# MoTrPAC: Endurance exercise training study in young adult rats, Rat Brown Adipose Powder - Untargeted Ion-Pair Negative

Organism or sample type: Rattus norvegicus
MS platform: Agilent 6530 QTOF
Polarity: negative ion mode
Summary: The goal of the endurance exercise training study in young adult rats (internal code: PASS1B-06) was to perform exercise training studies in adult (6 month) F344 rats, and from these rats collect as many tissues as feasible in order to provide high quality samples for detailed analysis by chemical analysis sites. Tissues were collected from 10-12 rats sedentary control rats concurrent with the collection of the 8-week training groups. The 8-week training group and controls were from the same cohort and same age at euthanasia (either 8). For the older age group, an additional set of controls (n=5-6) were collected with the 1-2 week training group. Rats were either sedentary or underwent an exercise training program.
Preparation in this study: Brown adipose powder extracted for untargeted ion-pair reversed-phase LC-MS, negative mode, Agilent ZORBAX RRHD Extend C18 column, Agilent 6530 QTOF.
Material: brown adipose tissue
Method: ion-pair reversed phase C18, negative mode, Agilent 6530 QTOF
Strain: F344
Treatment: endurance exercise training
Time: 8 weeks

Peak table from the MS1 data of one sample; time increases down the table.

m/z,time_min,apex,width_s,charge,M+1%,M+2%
953.294,16.91,2.2e3,10,1,52,-
751.545,16.91,2.2e3,37,-,-,-
662.352,16.93,1.1e4,6,1,43,-
610.409,16.93,7.8e3,8,1,36,-
747.330,16.93,6.2e3,7,1,40,-
280.159,16.93,4.1e3,143,-,-,-
917.284,16.93,4.1e3,7,1,42,-
1002.263,16.93,3.8e3,7,1,44,-
484.277,16.93,3.2e3,11,-,-,-
868.315,16.93,2.9e3,9,1,41,-
1172.218,16.93,2.8e3,6,1,30,-
1087.240,16.93,2.6e3,7,-,-,-
534.356,16.93,2.4e3,5,-,-,-
606.397,16.93,2.4e3,9,1,34,-
832.307,16.94,6.3e3,6,1,44,-
819.552,16.94,5.2e3,29,-,-,-
821.562,16.94,3.3e3,34,-,-,-
747.567,16.94,2.7e3,35,1,52,-
816.574,16.94,2.4e3,29,-,-,-
863.575,16.94,2.4e3,13,-,-,-
878.654,16.94,2.3e3,40,-,-,-
494.329,16.94,2.3e3,14,-,-,-
896.631,16.94,2.2e3,20,-,-,-
733.623,16.96,6.2e3,24,-,-,-
651.594,16.96,5.8e3,17,1,51,-
750.542,16.96,5.6e3,34,-,-,-
843.563,16.96,2.4e3,6,-,-,-
1190.446,16.98,2.5e3,36,-,-,-
799.686,16.98,2.5e3,25,-,-,-
859.550,16.98,2.3e3,14,1,64,-
733.551,16.98,2.1e3,26,1,46,-
639.400,16.99,2.9e3,7,-,-,-
352.245,17.01,2.2e3,32,-,-,-
802.615,17.01,2.2e3,18,-,-,-
359.296,17.04,1.0e4,7,1,30,-
923.508,17.04,5.2e3,9,1,63,-
463.289,17.04,4.3e3,13,-,-,-
383.189,17.04,2.2e3,7,-,-,-
465.176,17.06,1.1e4,9,1,19,44
985.832,17.06,9.5e3,9,1,64,24
895.771,17.06,9.4e3,5,1,62,19
674.496,17.06,9.2e3,7,1,37,-
453.220,17.06,8.6e3,8,1,27,-
613.560,17.06,5.7e3,8,1,43,-
983.817,17.06,5.1e3,8,1,63,-
846.552,17.06,4.6e3,17,-,-,-
532.248,17.06,4.0e3,7,-,-,-
535.223,17.06,3.8e3,8,-,-,-
753.525,17.06,3.7e3,5,-,-,-
756.504,17.06,3.7e3,6,1,42,-
953.041,17.06,3.1e3,16,-,-,-
529.274,17.06,2.9e3,6,-,-,-
977.774,17.06,2.9e3,5,-,-,-
824.612,17.06,2.6e3,28,-,-,-
945.493,17.06,2.3e3,6,-,-,-
1189.443,17.08,4.7e3,38,-,-,-
954.653,17.08,3.1e3,25,1,85,-
1105.469,17.08,3.1e3,18,-,-,-
1187.430,17.08,2.6e3,19,-,-,-
806.627,17.09,1.0e4,20,-,-,-
956.638,17.09,7.9e3,21,1,70,41
1011.861,17.09,5.2e3,9,-,-,-
942.588,17.09,5.1e3,16,-,-,-
1029.874,17.09,4.7e3,8,1,86,39
1016.605,17.09,2.6e3,19,-,-,-
1013.866,17.09,2.3e3,8,1,48,-
847.522,17.11,9.6e3,30,-,-,-
728.596,17.11,6.9e3,23,1,41,-
792.588,17.11,6.8e3,21,-,-,-
935.516,17.11,5.9e3,38,-,-,-
864.605,17.11,4.5e3,25,-,-,-
1102.452,17.11,3.3e3,28,1,50,-
944.586,17.11,2.9e3,14,-,-,-
705.575,17.11,2.8e3,15,-,-,-
940.610,17.11,2.6e3,8,1,74,-
861.568,17.11,2.5e3,21,-,-,-
887.580,17.11,2.5e3,22,-,-,-
844.553,17.11,2.4e3,22,-,-,-
1019.592,17.16,9.4e3,4,1,49,-
819.638,17.16,4.5e3,4,-,-,-
836.630,17.16,2.7e3,6,-,-,-
832.655,17.16,2.6e3,4,-,-,-
875.629,17.16,2.4e3,6,-,-,-
365.267,17.21,4.2e3,18,-,-,-
383.316,17.21,2.4e3,6,-,-,-
1055.893,17.21,2.3e3,3,-,-,-
781.562,17.24,3.2e3,6,-,-,-
946.535,17.24,2.1e3,8,-,-,-
409.311,17.26,9.0e3,7,1,40,-
795.559,17.26,2.5e3,9,-,-,-
1030.470,17.26,2.4e3,8,-,-,-
446.331,17.28,9.6e3,6,1,36,-
945.487,17.28,4.8e3,6,-,-,-
492.344,17.28,3.1e3,7,-,-,-
130.944,17.28,2.8e3,19,-,-,-
876.332,17.29,3.2e3,6,-,-,-
373.311,17.31,1.1e4,7,1,27,-
706.378,17.31,7.1e3,6,1,36,19
791.357,17.31,3.4e3,6,-,-,-
477.305,17.33,2.7e3,10,-,-,-
590.445,17.33,2.3e3,6,-,-,-
494.329,17.33,2.3e3,13,-,-,-
557.322,17.34,2.5e3,11,-,-,-
628.370,17.34,2.4e3,6,-,-,-
734.612,17.34,2.3e3,9,-,-,-
472.346,17.36,1.2e4,6,1,32,10
781.553,17.36,3.1e3,6,-,-,-
401.328,17.38,2.8e3,6,-,-,-
382.257,17.39,5.0e3,7,-,-,-
379.283,17.41,5.4e3,7,1,28,-
965.912,17.41,4.2e3,7,1,83,34
654.387,17.41,2.7e3,7,-,-,-
591.390,17.41,2.4e3,6,-,-,-
833.540,17.46,2.3e3,11,-,-,-
